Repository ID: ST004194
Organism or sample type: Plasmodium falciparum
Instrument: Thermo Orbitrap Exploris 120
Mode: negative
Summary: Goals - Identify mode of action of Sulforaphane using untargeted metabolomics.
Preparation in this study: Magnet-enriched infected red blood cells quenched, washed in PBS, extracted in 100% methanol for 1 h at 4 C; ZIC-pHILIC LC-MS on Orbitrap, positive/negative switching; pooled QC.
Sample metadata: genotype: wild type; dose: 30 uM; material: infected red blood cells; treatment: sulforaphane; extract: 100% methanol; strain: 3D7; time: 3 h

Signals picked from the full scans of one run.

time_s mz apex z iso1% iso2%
1099 451.348 1.9e5 - - -
1100 219.864 2.9e5 - - -
1100 472.665 2.3e5 - - -
1100 763.561 1.5e5 - - -
1100 298.796 1.3e5 - - -
1100 718.530 9.9e4 - - -
1100 403.662 8.3e4 - - -
1100 224.878 7.5e4 - - -
1101 221.800 4.4e5 - - -
1101 385.731 3.5e5 - - -
1101 381.734 2.8e5 - - -
1101 834.587 1.7e5 - - -
1101 474.664 1.2e5 - - -
1101 204.866 1.1e5 - - -
1101 481.631 1.0e5 - - -
1102 383.732 4.8e5 - - -
1102 225.796 2.9e5 - - -
1102 221.862 2.3e5 - - -
1102 314.729 2.1e5 - - -
1102 310.733 1.7e5 - - -
1102 225.168 1.3e5 - - -
1102 387.729 8.8e4 - - -
1103 451.350 2.1e5 - - -
1103 218.828 1.3e5 - - -
1103 745.513 6.3e5 - - -
1103 451.308 2.3e5 - - -
1103 535.290 1.6e5 - - -
1103 585.204 1.5e5 - - -
1103 225.154 1.2e5 - - -
1103 589.328 1.2e5 - - -
1103 378.728 7.8e4 - - -
1104 591.343 4.0e5 1 23 -
1104 392.698 2.8e5 - - -
1104 587.201 1.5e5 - - -
1104 715.471 1.2e5 - - -
1104 463.665 1.1e5 - - -
1104 93.001 9.8e4 - - -
1104 616.372 7.0e4 - - -
1105 376.730 2.7e5 - - -
1105 316.727 9.0e4 - - -
1106 394.696 2.5e5 - - -
1106 818.556 2.0e5 1 54 -
1106 871.655 1.5e5 - - -
1106 465.663 1.2e5 - - -
1106 289.796 8.9e4 - - -
1107 849.606 6.5e5 - - -
1107 301.767 6.0e5 - - -
1107 287.798 5.6e5 - - -
1107 846.587 4.8e5 1 47 -
1107 198.865 4.4e5 - - -
1107 374.732 4.4e5 - - -
1107 385.696 3.8e5 - - -
1107 744.555 2.6e5 1 62 -
1107 372.734 2.4e5 - - -
1107 472.630 1.6e5 - - -
1107 483.629 1.0e5 - - -
1107 476.626 1.0e5 - - -
1107 470.632 7.3e4 - - -
1107 461.667 6.8e4 - - -
1108 296.763 6.3e5 - - -
1108 305.763 6.3e5 - - -
1108 223.798 6.0e5 - - -
1108 383.698 4.9e5 - - -
1108 107.934 3.5e5 - - -
1108 207.830 2.9e5 - - -
1108 381.700 2.5e5 - - -
1108 312.731 2.5e5 - - -
1108 132.868 2.4e5 - - -
1108 298.761 1.9e5 - - -
1108 307.761 1.8e5 - - -
1108 387.694 1.7e5 - - -
1108 474.628 1.7e5 - - -
1108 390.700 1.6e5 - - -
1108 134.865 1.6e5 - - -
1108 306.076 1.2e5 - - -
1108 401.664 1.2e5 - - -
1108 276.799 9.1e4 - - -
1108 91.176 7.6e4 - - -
1108 405.659 7.3e4 - - -
1109 309.170 8.0e4 - - -
1109 372.222 6.7e4 - - -
1110 847.655 2.5e5 1 54 -
1110 835.590 7.5e4 - - -
1111 93.020 7.1e4 - - -
1113 794.556 2.3e5 - - -
1113 134.866 7.4e4 - - -
1113 861.671 6.7e4 - - -
1113 93.034 1.9e5 - - -
1114 850.609 2.0e5 - - -
1114 123.045 7.4e4 - - -
1120 123.902 6.8e5 - - -
1120 308.057 6.9e4 - - -
1124 123.902 6.5e5 - - -
1124 132.992 8.1e4 - - -
1124 726.581 7.9e4 - - -
1127 121.041 7.9e4 - - -
1135 98.949 6.1e5 - - -
1137 93.020 8.4e4 - - -
1143 777.454 1.7e5 1 50 37
1145 100.946 5.4e5 - - -
